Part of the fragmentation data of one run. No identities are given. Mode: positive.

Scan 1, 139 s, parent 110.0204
strong (>30%): 87.003 96.009 99.012
medium (5-30%): 95.008 110.023

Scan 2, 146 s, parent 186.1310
strong (>30%): 163.113 181.125
medium (5-30%): 97.967 103.059 121.072 121.101 122.917 127.092 145.083 145.105 146.094 162.992 164.111 165.111 181.003 182.125

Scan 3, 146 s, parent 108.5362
strong (>30%): 87.005 96.009
medium (5-30%): 95.011 99.946

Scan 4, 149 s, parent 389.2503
strong (>30%): 389.252
medium (5-30%): 118.059 129.049 149.027 233.014 237.019 239.041 269.970 269.999 273.014 276.966 277.084 279.944 292.967 312.910 314.991 318.002 332.171 338.934 353.760 361.203 387.221

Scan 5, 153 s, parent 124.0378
strong (>30%): 124.040
medium (5-30%): 106.025

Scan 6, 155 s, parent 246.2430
strong (>30%): 246.244
medium (5-30%): 88.074 103.093 116.997 151.011 156.994 163.040 169.019 171.981 175.032 175.089 176.984 182.017 198.992 205.084 222.952 225.118 241.941
weak (<5%): 147.078 205.032 223.007

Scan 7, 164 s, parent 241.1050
strong (>30%): 241.104
medium (5-30%): 143.099 155.010 178.994 207.053 234.974
weak (<5%): 199.994

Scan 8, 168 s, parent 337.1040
strong (>30%): 337.106
medium (5-30%): 97.104 133.104 151.939 177.099 195.175 233.086 247.935 261.187 266.923 279.102 292.934 294.992 296.995 309.035 311.133 317.132 320.199 320.978 328.087 335.110 335.217

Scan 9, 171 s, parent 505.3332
strong (>30%): 505.337
medium (5-30%): 131.974 138.058 140.964 222.960 238.973 247.901 291.952 331.121 339.005 346.848 350.980 356.086 373.992 382.999 390.984 401.336 408.069 430.843 470.156 473.054 500.001

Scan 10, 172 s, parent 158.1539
strong (>30%): 158.153
medium (5-30%): 74.929 78.997 115.958 128.954 131.045 133.970 153.953

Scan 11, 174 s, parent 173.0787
strong (>30%): 131.929 149.946 150.011 173.079
medium (5-30%): 90.901 102.969 115.049 125.965 132.888 133.929 141.982 147.002 149.011 150.905 150.949 150.994 160.021 167.959 168.916

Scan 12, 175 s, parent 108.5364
strong (>30%): 87.002 96.011
medium (5-30%): 98.009

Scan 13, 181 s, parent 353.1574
strong (>30%): 353.158
medium (5-30%): 166.018 171.003 203.815 351.215
weak (<5%): 84.080 123.078 133.966 140.068 178.892 209.034 222.975 233.194 256.064 256.910 292.087 300.934 305.869 315.216 318.845 323.907 338.240

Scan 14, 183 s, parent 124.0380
strong (>30%): 124.039
medium (5-30%): 83.060 95.058 101.024 113.962

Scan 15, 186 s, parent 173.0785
strong (>30%): 149.939 150.014 173.079
medium (5-30%): 115.933 119.071 128.987 129.052 130.063 131.931 132.001 133.000 133.930 149.985 154.137 154.960 162.036 163.110 167.960 170.061

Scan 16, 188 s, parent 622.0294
strong (>30%): 622.030
medium (5-30%): 183.952 245.937 339.966 351.963 393.982 426.944 475.995 539.997
weak (<5%): 122.081 152.932 304.986 325.108 331.947 332.947 354.956 394.980 436.048 448.879 481.199 574.979 581.057

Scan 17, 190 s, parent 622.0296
strong (>30%): 622.027
medium (5-30%): 161.011 211.097 235.002 269.933 285.113 285.917 331.953 340.845 538.001 540.017 541.007 558.022 584.062 605.854
weak (<5%): 241.939 331.152 394.962 401.976 437.216 493.954 590.986

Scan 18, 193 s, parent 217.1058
strong (>30%): 217.105
medium (5-30%): 77.005 81.067 120.062 120.949 133.928 147.991 151.938 165.018 165.058 165.109 169.966 170.980 174.962 174.997 181.116 192.009 195.012 207.060

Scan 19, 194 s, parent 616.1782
strong (>30%): 498.153 557.169 616.179
medium (5-30%): 224.983 245.938 280.049 289.941 314.811 359.195 426.423 497.149 498.578 499.151 539.992 542.125 555.176 558.166 559.172 599.437 600.437 612.936 614.187

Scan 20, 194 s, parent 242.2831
strong (>30%): 242.282
medium (5-30%): 95.018 97.027 163.026 167.111 188.949 193.052 198.940 222.979

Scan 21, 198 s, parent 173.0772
strong (>30%): 150.016 173.078
medium (5-30%): 84.961 132.002 132.886 133.967 149.943 151.936 167.001
weak (<5%): 89.907

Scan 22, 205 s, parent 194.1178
strong (>30%): 167.068 194.115
medium (5-30%): 84.089 84.956 95.036 121.026 121.067 135.005 135.045 136.047 152.896 153.942 170.946 176.111 182.099 188.994

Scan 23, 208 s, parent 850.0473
strong (>30%): 437.196 438.197 808.000 850.055
medium (5-30%): 129.106 169.099 187.147 291.045 291.924 338.208 361.197 523.950 543.964 583.949 635.990 668.747 674.532 675.983 680.473 786.983 808.995 810.011

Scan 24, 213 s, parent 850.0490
strong (>30%): 437.197 808.002 850.049
medium (5-30%): 127.042 129.106 321.931 411.949 414.021 437.159 438.197 477.262 555.265 563.977 568.770 577.035 581.969 673.394 675.977 695.187 735.330 809.011 828.049

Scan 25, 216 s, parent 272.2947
strong (>30%): 272.292
medium (5-30%): 133.067 141.157 184.004 188.905 192.908 196.017 207.030 207.973 236.874 237.928 237.989 246.899 246.988 248.020 270.315

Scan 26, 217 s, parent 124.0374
strong (>30%): 124.039
weak (<5%): 80.049 94.028 113.960

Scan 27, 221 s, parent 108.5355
strong (>30%): 87.004 96.010
medium (5-30%): 94.017 98.014 100.024 104.036

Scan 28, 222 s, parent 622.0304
strong (>30%): 622.029
medium (5-30%): 184.073 185.947 212.906 225.999 230.921 259.004 267.939 269.943 271.945 274.947 283.007 327.944 370.868 374.967 393.258 402.999 440.032 475.983 504.883 516.935 620.074

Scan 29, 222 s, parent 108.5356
strong (>30%): 98.511
medium (5-30%): 86.005 87.005 96.008 96.511 97.515

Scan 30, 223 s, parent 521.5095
strong (>30%): 184.073 498.493 507.492
medium (5-30%): 125.003 145.091 214.092 231.079 231.880 312.952 326.010 341.934 349.033 351.946 377.220 385.281 390.966 407.074 443.121 446.939 453.937 498.435 498.993

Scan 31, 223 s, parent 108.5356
strong (>30%): 87.003 89.888 95.009 96.009 105.017

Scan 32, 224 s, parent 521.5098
strong (>30%): 184.073
medium (5-30%): 104.107 124.983 185.089 246.133 297.136 323.967 337.272 339.934 342.969 351.084 413.038 413.196 431.968 442.998 458.681 507.126 507.451 507.493 509.999 519.031 519.344

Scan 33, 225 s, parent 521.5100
strong (>30%): 184.073
medium (5-30%): 213.949 229.989 238.012 249.161 329.973 337.297 378.054 443.023 498.500 507.493 519.364
weak (<5%): 125.108 202.017 418.880 438.426 441.001 443.858 460.993 507.414 508.001 519.007

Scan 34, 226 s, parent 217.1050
strong (>30%): 217.102
medium (5-30%): 151.934 153.938 162.018 165.003 167.006 174.960 175.026 176.027 177.009 190.960 193.000 194.084

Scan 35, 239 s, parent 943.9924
strong (>30%): 944.001
medium (5-30%): 104.106 188.950 228.116 234.950 240.093 334.007 398.820 422.354 445.183 448.943 450.322 503.039 539.812 566.618 672.894 680.436 695.404 711.354 907.052 931.102 936.634

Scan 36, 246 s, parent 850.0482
strong (>30%): 807.994
medium (5-30%): 172.071 197.128 200.006 226.932 263.143 294.173 339.196 342.990 478.292 543.969 563.967 572.987 583.977 617.544 635.974 675.978 703.885 809.007 809.923 810.002 810.971

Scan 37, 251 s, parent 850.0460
strong (>30%): 807.999 850.041
medium (5-30%): 244.924 299.924 339.936 349.986 370.962 446.225 451.954 452.956 543.970 545.009 668.977 675.973 685.992 693.905 709.487 737.284 747.309 753.984 803.345 809.019

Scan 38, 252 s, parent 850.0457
strong (>30%): 807.999 850.052
medium (5-30%): 140.063 172.073 188.094 212.959 248.916 272.122 306.136 328.767 389.264 452.184 460.988 462.199 485.313 563.969 638.682 672.369 675.884 676.000 682.389 808.996

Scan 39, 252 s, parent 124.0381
strong (>30%): 124.038
weak (<5%): 108.959

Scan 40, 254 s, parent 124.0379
strong (>30%): 124.040
medium (5-30%): 80.048 84.960 99.024 100.022 113.962 122.018
weak (<5%): 90.948

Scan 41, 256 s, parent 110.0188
strong (>30%): 87.004 96.006 97.009
medium (5-30%): 98.013 98.946 105.001

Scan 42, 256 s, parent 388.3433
strong (>30%): 129.090 388.338
medium (5-30%): 140.913 171.121 211.021 286.940 315.391 350.934 367.017
weak (<5%): 206.951 237.166 271.082 297.967 312.853 325.863 327.820 341.205 344.952 354.150 364.268 376.075 386.245

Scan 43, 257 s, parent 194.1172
strong (>30%): 194.120
medium (5-30%): 84.042 88.955 89.060 135.040 142.128 167.028 187.014 190.970
weak (<5%): 183.033

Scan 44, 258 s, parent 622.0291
strong (>30%): 622.031
medium (5-30%): 193.065 229.983 243.942 246.925 271.939 278.892 327.973 329.875 351.965 414.939 416.954 459.005 482.263 483.266 495.199 540.009 542.144 549.455 557.969 619.325 620.402

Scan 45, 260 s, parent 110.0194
strong (>30%): 87.002
medium (5-30%): 77.998 79.016 95.013 97.013 98.010 99.013 100.034 106.016

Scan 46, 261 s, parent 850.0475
strong (>30%): 808.005 850.045
medium (5-30%): 214.780 245.931 260.200 276.844 369.995 381.120 384.401 483.190 675.969 689.091 778.636 809.005 809.093
weak (<5%): 149.022 231.129 247.921 309.179 343.977 432.066 610.477

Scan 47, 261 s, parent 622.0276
strong (>30%): 622.028
medium (5-30%): 104.106 247.936 291.943 316.944 329.990 485.113 515.255 540.005 541.019 619.364
weak (<5%): 181.973 184.069 285.945 357.850 452.682 477.977 500.951 508.339 536.928 558.023 589.361

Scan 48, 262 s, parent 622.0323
strong (>30%): 622.029
medium (5-30%): 182.970 183.942 195.967 202.036 207.958 246.930 267.942 274.929 287.956 309.949 352.891 372.940 410.429 477.987 520.221 521.106 536.348 576.963 619.364 620.379 620.411

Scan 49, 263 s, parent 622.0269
strong (>30%): 622.034
medium (5-30%): 98.983 139.882 152.090 223.990 226.973 242.289 285.949 309.954 329.933 330.964 351.107 385.144 408.853 411.987 412.868 477.989 480.397 535.051 539.867 540.021 620.378

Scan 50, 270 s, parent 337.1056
strong (>30%): 337.106
medium (5-30%): 84.960 109.100 112.987 151.070 160.884 168.942 185.021 185.175 222.944 232.117 256.000 267.128 278.009 279.071 289.119 305.935 312.935 313.203 326.006 331.209 335.216

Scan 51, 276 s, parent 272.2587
strong (>30%): 272.262
medium (5-30%): 84.957 181.099 182.975 202.045 208.866 213.008 237.984 244.260 244.279 245.272 248.145 254.015 255.247 261.106
weak (<5%): 242.931 254.240

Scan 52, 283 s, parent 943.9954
strong (>30%): 943.995
medium (5-30%): 129.102 204.902 209.090 219.950 229.037 257.998 293.168 300.131 359.155 371.052 380.902 404.861 443.867 484.931 518.496 524.104 583.862 590.314 691.009 815.448 850.823

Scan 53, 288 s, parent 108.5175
strong (>30%): 87.006 96.009 98.512
medium (5-30%): 97.002 97.513

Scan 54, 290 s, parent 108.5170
strong (>30%): 98.511
medium (5-30%): 88.910 95.510 96.513 97.513 99.515 100.132

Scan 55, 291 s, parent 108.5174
strong (>30%): 90.905 96.009 100.034

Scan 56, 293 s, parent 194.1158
strong (>30%): 194.117
medium (5-30%): 116.970 128.996 134.015 135.048 139.063 148.002 151.047 157.009 172.933 178.984 179.021

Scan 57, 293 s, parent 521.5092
strong (>30%): 184.072
medium (5-30%): 98.927 175.958 178.949 253.961 282.963 313.966 316.942 341.299 380.935 383.989 385.344 398.215 415.773 429.031 430.873 456.848 507.365 507.498 516.512 518.333 519.498

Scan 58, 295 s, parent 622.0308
strong (>30%): 622.025
medium (5-30%): 228.965 285.948 289.945 378.267 396.878 401.468 462.490 513.025 540.000 544.118 558.019 573.513 580.216 582.098 586.125
weak (<5%): 248.976 250.941 413.982 415.979 432.911 551.168

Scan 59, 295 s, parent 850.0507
strong (>30%): 807.994
medium (5-30%): 160.094 175.986 198.964 221.947 263.068 292.917 297.943 335.904 348.976 419.980 451.952 498.802 533.962 543.955 550.810 675.966 726.973 807.566 808.083 808.988 850.046

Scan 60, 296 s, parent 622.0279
strong (>30%): 622.024
medium (5-30%): 243.939 245.944 247.937 250.953 261.018 285.952 312.972 334.955 346.981 352.945 377.093 413.973 441.704 499.217 516.967 538.995 553.080 564.258 582.246 605.313 619.370

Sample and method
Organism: Mus musculus
MS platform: Bruker impact HD (Q-TOF)
Run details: time: embryonic day 17.5
Project: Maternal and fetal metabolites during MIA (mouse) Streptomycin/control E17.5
